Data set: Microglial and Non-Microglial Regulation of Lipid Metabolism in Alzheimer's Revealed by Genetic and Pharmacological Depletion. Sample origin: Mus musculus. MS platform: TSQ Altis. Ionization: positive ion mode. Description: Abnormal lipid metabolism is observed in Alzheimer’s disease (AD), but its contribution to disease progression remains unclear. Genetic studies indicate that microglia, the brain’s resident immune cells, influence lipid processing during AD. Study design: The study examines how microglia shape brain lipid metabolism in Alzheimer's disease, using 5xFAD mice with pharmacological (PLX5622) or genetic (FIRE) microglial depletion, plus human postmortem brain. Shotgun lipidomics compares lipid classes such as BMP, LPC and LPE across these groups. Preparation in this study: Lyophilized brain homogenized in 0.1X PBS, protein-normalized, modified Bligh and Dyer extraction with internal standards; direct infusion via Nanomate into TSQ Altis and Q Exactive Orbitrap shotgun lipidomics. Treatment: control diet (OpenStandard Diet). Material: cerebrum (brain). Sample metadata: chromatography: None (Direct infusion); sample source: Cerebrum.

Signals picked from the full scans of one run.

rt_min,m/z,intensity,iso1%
0.52,964.1,2.2e5,-
0.52,944.7,2.1e5,-
0.52,663.9,1.4e5,-
0.53,870.5,3.4e5,-
0.53,868.5,3.2e5,-
0.53,873.2,2.8e5,-
0.53,946.7,2.8e5,-
0.53,951.6,2.7e5,-
0.53,939.1,2.4e5,88
0.53,989.1,2.3e5,-
0.53,938.2,2.0e5,-
0.53,627.3,2.0e5,-
0.53,661.7,2.0e5,-
0.55,717.7,3.1e5,-
0.55,972.0,2.8e5,74
0.55,931.2,2.5e5,89
0.55,886.6,2.5e5,-
0.55,949.7,2.5e5,72
0.55,942.2,2.4e5,-
0.55,619.4,2.2e5,-
0.55,626.4,1.6e5,-
0.55,635.8,1.4e5,-
0.56,710.3,6.8e5,-
0.56,730.8,5.9e5,-
0.56,904.7,5.4e5,-
0.56,690.7,4.3e5,-
0.56,691.4,4.0e5,-
0.56,689.2,3.5e5,-
0.56,606.3,2.7e5,-
0.56,629.3,2.4e5,-
0.56,617.0,2.4e5,-
0.56,713.0,2.4e5,-
0.56,981.6,2.4e5,-
0.56,974.5,2.4e5,-
0.56,957.2,1.7e5,-
0.56,703.0,1.6e5,-
0.56,607.8,1.5e5,-
0.56,610.6,1.4e5,-
0.57,603.5,5.5e5,-
0.57,717.5,4.6e5,-
0.57,733.7,3.6e5,-
0.57,711.9,3.2e5,-
0.57,661.4,3.0e5,-
0.57,896.2,3.0e5,-
0.57,659.5,2.7e5,-
0.57,995.4,2.6e5,-
0.57,925.6,2.5e5,-
0.57,729.2,2.3e5,-
0.57,920.5,2.3e5,-
0.57,919.1,2.2e5,-
0.57,952.3,1.8e5,-
0.57,646.2,1.4e5,-
0.59,750.0,4.5e5,-
0.59,624.5,3.7e5,-
0.59,911.2,2.5e5,-
0.59,647.0,2.2e5,-
0.59,977.3,2.2e5,-
0.59,857.1,1.9e5,-
0.59,866.1,1.8e5,-
0.59,641.0,1.8e5,-
0.59,667.8,1.7e5,-
0.59,611.7,1.6e5,-
0.59,605.0,1.5e5,-
0.59,670.2,1.5e5,-
0.60,825.6,4.2e5,-
0.60,989.7,3.1e5,-
0.60,825.0,3.0e5,-
0.60,745.3,2.9e5,-
0.60,904.2,2.6e5,-
0.60,953.5,2.5e5,-
0.60,677.2,2.4e5,-
0.60,869.0,2.3e5,-
0.60,975.9,2.2e5,-
0.60,639.1,2.2e5,-
0.60,714.2,2.1e5,-
0.60,600.9,2.1e5,-
0.60,662.8,1.8e5,-
0.60,610.1,1.3e5,-
0.61,873.9,3.1e5,-
0.61,931.6,2.8e5,-
0.61,988.2,2.7e5,-
0.61,898.3,2.6e5,-
0.61,877.4,2.5e5,-
0.61,715.1,2.1e5,-
0.61,641.6,2.1e5,-
0.61,949.6,2.0e5,-
0.61,631.9,1.8e5,-
0.63,902.5,3.3e5,-
0.63,936.3,2.5e5,-
0.63,934.7,2.4e5,-
0.63,942.7,2.3e5,-
0.63,916.1,2.2e5,-
0.63,603.9,2.1e5,-
0.63,965.4,2.1e5,-
0.63,953.0,2.0e5,-
0.64,912.7,3.6e5,-
0.64,959.3,2.7e5,-
0.64,945.4,2.4e5,-
0.64,728.2,2.4e5,-
0.64,892.3,2.3e5,-
